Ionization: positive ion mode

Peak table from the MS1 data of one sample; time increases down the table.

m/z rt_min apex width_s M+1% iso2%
752.537 7.69 1.1e4 24 32 55
848.535 7.69 6.8e3 3 40 -
424.487 7.69 6.4e3 3 31 -
792.585 7.69 5.9e3 4 - -
393.199 7.69 5.7e3 3 - -
770.594 7.69 5.7e3 3 - -
851.550 7.69 5.7e3 3 - -
829.553 7.69 5.2e3 4 - -
494.316 7.69 9.3e3 35 19 -
605.548 7.70 7.3e3 41 - -
812.596 7.70 6.5e3 3 - -
744.582 7.71 1.1e4 48 - -
282.277 7.71 9.4e3 3 - -
407.314 7.72 7.5e3 3 24 -
429.297 7.72 7.3e3 3 - -
716.550 7.72 7.2e3 3 38 -
313.274 7.73 6.1e4 3 17 -
415.233 7.73 5.3e3 3 31 -
665.465 7.74 1.0e4 15 - -
672.524 7.74 9.8e3 3 34 -
708.487 7.75 1.4e4 26 - -
229.139 7.76 7.2e3 4 - -
406.269 7.76 7.6e3 4 - -
217.104 7.77 9.3e3 7 - -
628.503 7.78 1.3e4 3 38 -
709.493 7.78 5.4e3 43 - -
510.354 7.78 1.0e4 4 26 -
210.128 7.79 1.4e4 3 16 -
538.482 7.79 9.8e3 3 37 -
794.597 7.79 5.8e3 4 32 -
337.106 7.79 5.3e3 3 - -
513.500 7.79 1.1e4 2 19 -
229.142 7.79 8.1e3 9 - -
584.473 7.80 1.7e4 3 28 -
552.401 7.80 1.3e4 4 - -
438.502 7.80 1.1e4 3 - -
574.384 7.80 7.5e3 3 - -
589.426 7.80 5.9e3 4 49 -
104.106 7.80 5.8e3 14 - -
621.438 7.81 1.4e4 86 - -
